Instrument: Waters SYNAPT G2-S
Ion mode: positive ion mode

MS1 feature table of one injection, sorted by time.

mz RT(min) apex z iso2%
769.3285 14.99 7.0e3 - -
769.5103 14.99 4.3e3 - -
705.2136 14.99 3.9e3 - -
773.3903 14.99 3.0e3 - -
831.0488 14.99 2.7e3 - -
845.9648 15.05 7.6e3 - -
794.4172 15.05 4.4e3 - -
845.7618 15.05 4.3e3 - -
814.5890 15.05 4.2e3 - -
705.0523 15.05 3.5e3 3 -
749.6268 15.05 3.4e3 - -
832.4296 15.05 3.3e3 - -
830.6191 15.05 2.9e3 2 -
689.3529 15.05 2.6e3 - -
773.2243 15.05 2.5e3 - -
842.6493 15.05 2.4e3 - -
828.9857 15.05 2.4e3 - -
817.8671 15.05 2.2e3 - -
746.1277 15.13 7.6e3 3 -
828.8771 15.13 7.2e3 - -
814.5070 15.13 6.7e3 - -
828.6914 15.13 6.6e3 - -
759.8807 15.13 6.5e3 - -
705.1334 15.13 5.3e3 - -
829.0537 15.13 5.2e3 - -
746.6331 15.13 5.2e3 - -
829.2386 15.13 5.1e3 - -
759.8002 15.13 4.5e3 3 -
828.7956 15.13 4.3e3 - -
846.7182 15.13 4.2e3 - -
817.4174 15.13 4.1e3 - -
759.7159 15.13 3.0e3 3 -
816.0483 15.13 2.8e3 - -
748.2154 15.13 2.6e3 - -
764.7927 15.13 2.6e3 - -
761.8867 15.13 2.5e3 - -
484.7530 15.13 2.4e3 - -
303.1548 15.13 2.0e3 - -
817.5822 15.13 1.9e3 - -
686.5719 15.13 1.8e3 - -
746.5451 15.19 7.6e3 - -
813.8714 15.19 7.0e3 - -
689.1999 15.19 6.8e3 - -
828.9711 15.19 6.5e3 - -
688.9661 15.19 6.2e3 - -
689.2721 15.19 5.5e3 - -
689.1218 15.19 5.3e3 - -
828.7763 15.19 5.1e3 - -
688.8922 15.19 4.3e3 - -
580.3176 15.19 4.2e3 2 -
764.8089 15.19 3.6e3 - -
749.7951 15.19 3.6e3 - -
759.9796 15.19 3.5e3 - -
830.4195 15.19 3.4e3 - -
817.4926 15.19 3.4e3 - -
758.3828 15.19 3.1e3 - -
701.5876 15.19 2.9e3 - -
771.3286 15.19 2.7e3 - -
746.0532 15.19 2.3e3 - -
701.3567 15.19 1.9e3 - -
814.3189 15.28 7.4e3 - -
172.1084 15.28 7.2e3 - -
363.1160 15.28 6.5e3 - -
689.0420 15.28 5.1e3 - -
133.0977 15.28 2.7e3 - -
246.1815 15.28 2.4e3 - -
508.7579 15.28 2.3e3 2 -
325.1606 15.28 1.9e3 - -
273.1444 15.34 6.7e3 1 -
442.1297 15.34 4.4e3 - -
747.1968 15.34 3.2e3 - -
128.0709 15.34 3.1e3 - -
162.1130 15.34 2.6e3 - -
297.1443 15.34 2.5e3 - -
688.8105 15.34 2.4e3 - -
104.1076 15.34 2.0e3 - -
381.0781 15.34 1.7e3 - -
130.0870 15.34 1.6e3 - -
289.1393 15.34 1.6e3 - -
296.0657 15.40 3.0e3 - -
246.1344 15.40 1.8e3 - -
380.0951 15.40 1.2e3 - -
158.0931 15.48 5.0e3 - -
551.3018 15.48 4.3e3 2 -
619.2518 15.48 1.5e3 - -
785.6017 15.54 9.2e2 - -
426.1564 15.54 6.8e2 - -
838.2320 15.62 1.1e3 - -
330.1656 15.62 6.8e2 - -
429.0880 15.68 7.4e3 - -
813.6343 15.68 4.5e3 1 -
503.1062 15.68 3.1e3 - -
827.6645 15.68 2.1e3 - -
326.9658 15.68 2.0e3 1 -
761.6065 15.68 1.9e3 1 -
343.0152 15.68 1.5e3 - -
505.1041 15.68 1.1e3 1 -
800.6162 15.68 8.9e2 - -
825.6300 15.68 7.9e2 - -
773.5901 15.68 7.7e2 - -
297.2171 15.68 7.6e2 - -
267.9983 15.68 7.5e2 - -
192.8892 15.68 4.8e2 - -
789.6337 15.76 6.9e3 1 18
801.6340 15.76 5.3e3 1 -
827.6484 15.76 5.2e3 1 -
415.0359 15.76 4.0e3 1 24
787.6185 15.76 3.3e3 1 -
839.6492 15.76 3.2e3 - -
775.6213 15.76 3.0e3 - -
806.7198 15.76 2.4e3 - -
780.7018 15.76 2.0e3 - -
613.1519 15.76 1.4e3 - -
792.7076 15.76 1.4e3 1 -
766.6858 15.76 1.3e3 - -
788.6044 15.76 1.2e3 - -
324.9868 15.76 1.2e3 - -
754.6897 15.76 1.0e3 - -
640.5862 15.76 9.9e2 - -
761.5935 15.76 8.6e2 - -
265.0199 15.76 7.0e2 - -
577.1248 15.76 6.9e2 - -
226.1435 15.76 6.7e2 - -
309.2153 15.76 6.2e2 - -
547.4713 15.76 5.9e2 - -
825.6855 15.76 4.9e2 - -
794.7202 15.82 3.8e3 1 -
834.7540 15.82 3.3e3 1 -
768.7041 15.82 3.0e3 1 -
509.4549 15.82 2.0e3 - -
535.4705 15.82 1.8e3 - -
780.7113 15.82 1.7e3 - -
814.6268 15.82 1.4e3 - -
268.9789 15.82 1.3e3 - -
846.7549 15.82 1.2e3 - -
847.7459 15.82 1.2e3 - -
521.4545 15.82 1.2e3 - -
818.7229 15.82 1.1e3 - -
176.8757 15.82 7.3e2 - -
191.0012 15.82 6.5e2 - -
808.7359 15.88 4.5e3 1 -
820.7358 15.88 4.3e3 1 -
782.7201 15.88 3.6e3 1 -
266.9989 15.88 2.9e3 - -
575.5007 15.88 2.7e3 1 -
834.7481 15.88 2.7e3 1 -
818.6546 15.88 2.4e3 - -
221.0844 15.88 2.3e3 - -
846.7489 15.88 2.2e3 1 -
809.7331 15.88 1.7e3 - -
790.6302 15.88 1.7e3 1 -
371.1009 15.88 1.2e3 1 -
495.4400 15.88 1.0e3 - -
599.4989 15.88 9.8e2 - -
801.6900 15.88 9.7e2 - -
787.6756 15.88 6.4e2 - -
745.5510 15.88 6.3e2 - -
192.9806 15.88 4.9e2 - -
313.2752 15.88 4.8e2 - -
344.0158 15.88 4.1e2 - -
796.7347 15.96 5.8e3 1 -
836.7659 15.96 5.6e3 1 -
537.4856 15.96 4.8e3 1 -
549.4873 15.96 3.4e3 1 -
431.0865 15.96 2.1e3 - -
601.5190 15.96 2.0e3 1 -
668.6148 15.96 1.7e3 - -
827.7078 15.96 1.0e3 - -
120.9827 15.96 9.1e2 - -
179.0350 15.96 9.1e2 - -
841.7264 15.96 7.3e2 - -
589.5167 15.96 6.7e2 - -
815.7023 15.96 5.4e2 - -
570.5979 15.96 5.3e2 - -
551.5017 16.02 7.5e3 1 -
810.7510 16.02 6.9e3 1 14
577.5183 16.02 5.1e3 1 -
523.4697 16.02 3.6e3 1 -
430.0883 16.02 3.1e3 - -
603.5336 16.02 2.9e3 1 -
563.5033 16.02 1.9e3 1 -
834.6817 16.02 1.1e3 - -
763.2075 16.02 1.1e3 - -
829.7224 16.02 1.1e3 - -
591.5301 16.02 9.7e2 - -
786.5900 16.02 7.0e2 - -
291.9945 16.02 6.7e2 - -
252.1963 16.02 6.2e2 - -
580.5302 16.02 5.6e2 - -
457.2697 16.02 4.4e2 - -
824.7655 16.10 7.5e3 1 14
207.0325 16.10 3.7e3 1 -
565.5175 16.10 3.0e3 1 -
504.1069 16.10 1.7e3 - -
605.5477 16.10 1.4e3 - -
369.3498 16.10 1.1e3 - -
512.4097 16.10 5.9e2 - -
838.7842 16.16 4.0e3 1 15
824.7802 16.16 2.6e3 - -
787.6037 16.16 1.7e3 1 -
409.2825 16.16 9.3e2 - -
237.0789 16.16 6.5e2 - -
432.0848 16.16 6.4e2 - -
723.6227 16.16 6.3e2 - -
843.7425 16.16 5.4e2 - -
579.5326 16.24 2.4e3 - -
400.9839 16.24 1.3e3 - -
445.1194 16.24 9.0e2 - -
669.6215 16.24 8.8e2 - -
209.0122 16.24 7.3e2 - -
782.7085 16.24 6.7e2 - -
308.0254 16.24 5.1e2 - -
331.2075 16.24 5.0e2 - -
829.6528 16.30 1.6e3 - -
849.7753 16.30 1.1e3 - -
150.1129 16.30 8.7e2 - -
696.6389 16.30 6.9e2 - -
785.5980 16.30 6.2e2 - -
180.1019 16.30 4.9e2 - -
733.5419 16.30 4.2e2 - -
170.1178 16.30 3.1e2 - -
381.2502 16.35 2.0e3 1 -
223.0640 16.35 1.4e3 - -
237.2323 16.35 8.2e2 - -
794.7102 16.35 8.0e2 - -
789.6460 16.35 7.7e2 - -
697.6480 16.35 6.6e2 - -
628.4972 16.35 6.3e2 - -
787.5834 16.35 6.0e2 - -
256.2629 16.35 6.0e2 - -
607.5647 16.35 5.2e2 - -
790.5916 16.35 5.2e2 - -
720.5160 16.35 4.7e2 - -
577.1311 16.35 4.3e2 - -
635.5967 16.35 4.2e2 - -
489.0537 16.43 9.9e2 - -
607.3902 16.43 8.5e2 - -
839.6331 16.43 5.9e2 - -
268.0007 16.43 5.8e2 - -
221.1370 16.43 4.2e2 - -
522.5958 16.49 2.0e3 1 -
843.6648 16.49 1.6e3 1 -
841.6733 16.49 9.2e2 - -
227.2013 16.49 6.9e2 - -
839.6152 16.49 5.1e2 - -
833.6356 16.49 5.0e2 - -
365.2783 16.49 4.9e2 - -
233.0775 16.49 4.7e2 - -
829.7290 16.49 4.7e2 - -
831.6685 16.57 1.8e3 - -
668.6161 16.57 1.2e3 - -
313.2713 16.57 5.8e2 - -
212.1648 16.57 5.7e2 - -
732.5335 16.57 5.6e2 - -
495.2637 16.57 4.0e2 - -
764.2134 16.63 9.8e2 - -
311.2035 16.63 9.4e2 - -
409.2841 16.63 9.2e2 - -
309.1884 16.63 8.1e2 - -
847.7043 16.63 7.5e2 - -
758.5649 16.63 7.1e2 - -
520.1377 16.63 6.8e2 - -
693.1801 16.63 6.3e2 - -
341.3528 16.63 5.8e2 - -
313.3236 16.63 4.4e2 - -
551.6308 16.71 4.6e3 1 -
843.6916 16.71 1.0e3 - -
237.1975 16.71 9.4e2 - -
327.1966 16.71 8.8e2 - -
228.1020 16.71 7.5e2 - -
838.2415 16.71 7.0e2 - -
793.7076 16.71 4.9e2 - -
731.1298 16.71 4.8e2 - -
774.6020 16.71 4.8e2 - -
506.1052 16.71 4.5e2 - -
101.0604 16.71 4.2e2 - -
762.2169 16.77 7.5e3 - -
537.4872 16.77 1.7e3 - -
549.4891 16.77 9.8e2 - -
600.4710 16.77 8.5e2 - -
512.4167 16.77 8.0e2 - -
224.1289 16.77 6.6e2 - -
649.6131 16.77 5.3e2 - -
666.6357 16.77 4.9e2 - -
684.5612 16.77 4.7e2 - -
202.1812 16.77 4.4e2 - -
261.1964 16.83 6.9e2 - -
731.5368 16.83 6.3e2 - -
821.7328 16.83 6.1e2 - -
815.6165 16.83 5.5e2 - -
151.0976 16.83 5.0e2 - -
162.0925 16.83 4.9e2 - -
267.2074 16.83 4.9e2 - -
224.1644 16.83 4.9e2 - -
772.6132 16.83 4.3e2 - -
688.1982 16.91 4.8e3 - -
519.1370 16.91 1.2e3 - -
822.7415 16.91 1.0e3 - -
152.1075 16.91 1.0e3 - -
837.6046 16.91 8.2e2 - -
764.5408 16.91 7.6e2 - -
818.6794 16.91 6.4e2 - -
437.3134 16.91 6.1e2 - -
284.2951 16.91 5.9e2 - -
524.4757 16.91 5.6e2 - -
354.2852 16.91 5.5e2 - -
468.3894 16.91 5.1e2 - -
180.1028 16.91 4.7e2 - -
766.6886 16.91 4.1e2 - -
688.4854 16.91 3.8e2 - -
539.1614 16.97 1.1e3 - -
837.2506 16.97 9.1e2 - -
521.4543 16.97 5.9e2 - -
761.5754 16.97 5.7e2 - -
638.6087 16.97 4.9e2 - -
570.4590 16.97 4.6e2 - -
747.5626 16.97 4.3e2 - -
815.6498 17.05 1.1e3 - -
607.3889 17.05 1.1e3 - -
764.5365 17.05 1.0e3 1 -
608.3859 17.05 9.4e2 - -
556.4396 17.05 9.1e2 - -
732.5429 17.05 7.5e2 - -
746.5629 17.05 5.5e2 - -
677.6471 17.05 5.0e2 - -
220.1700 17.05 4.9e2 - -
663.6250 17.05 4.6e2 - -
370.3871 17.05 4.0e2 - -
475.0039 17.05 4.0e2 - -
177.1125 17.11 1.2e3 - -
324.3228 17.11 1.1e3 - -
838.2335 17.11 1.1e3 - -
817.6550 17.11 9.9e2 - -
796.7424 17.11 8.8e2 - -
836.7666 17.11 8.7e2 - -
270.3152 17.11 6.3e2 - -
281.1864 17.11 5.2e2 - -
399.3614 17.11 4.3e2 - -
179.1193 17.11 4.0e2 - -
765.2153 17.11 3.4e2 - -
209.1670 17.19 3.3e3 - -
476.3061 17.19 1.1e3 - -
307.2018 17.19 1.0e3 - -
311.2046 17.19 9.4e2 - -
644.4959 17.19 8.5e2 - -
280.1910 17.19 7.1e2 - -
382.2528 17.19 6.7e2 - -
669.6153 17.19 5.8e2 - -
763.5577 17.19 4.0e2 - -
666.6341 17.19 3.3e2 - -
817.6696 17.25 1.3e3 - -
710.2044 17.25 1.2e3 1 -
237.1953 17.25 1.1e3 - -
206.1178 17.25 9.6e2 - -
465.3455 17.25 7.0e2 - -
237.1623 17.25 6.4e2 - -
290.1748 17.25 6.3e2 - -
830.6775 17.25 6.3e2 - -
779.1381 17.25 6.2e2 - -
347.3132 17.25 6.1e2 - -
550.4893 17.25 5.6e2 - -
171.1493 17.25 5.5e2 - -
325.2129 17.25 4.7e2 - -
207.1504 17.25 4.6e2 - -
760.5843 17.25 4.5e2 - -
391.3414 17.25 3.5e2 - -
751.2285 17.31 3.5e3 - -
308.1856 17.31 3.0e3 - -
786.5993 17.31 1.4e3 - -
664.4654 17.31 1.1e3 1 -
311.2944 17.31 1.0e3 - -
816.6486 17.31 8.2e2 - -
759.5512 17.31 4.9e2 - -
313.2731 17.31 4.7e2 - -
803.6266 17.31 4.2e2 - -
686.5567 17.31 4.0e2 - -
415.2562 17.39 1.1e3 - -
786.5868 17.39 1.0e3 - -
815.6361 17.39 8.8e2 - -
251.0467 17.39 6.6e2 - -
380.2896 17.39 6.2e2 - -
327.0787 17.39 5.5e2 - -
266.1574 17.39 5.2e2 - -
502.3723 17.39 5.1e2 - -
154.1233 17.39 5.0e2 - -
282.2065 17.39 4.5e2 - -
109.1016 17.39 3.5e2 - -
824.7577 17.45 7.8e2 - -
158.1547 17.45 7.8e2 - -
238.1801 17.45 7.0e2 - -
728.5923 17.45 5.6e2 - -
226.1444 17.45 5.6e2 - -
614.4808 17.45 5.4e2 - -
286.3124 17.53 9.4e2 - -
277.1915 17.53 7.1e2 - -
577.5116 17.53 6.3e2 - -
813.6357 17.53 6.1e2 - -
789.6422 17.53 5.5e2 - -
663.4520 17.59 5.2e3 - -
600.4663 17.59 7.8e2 - -
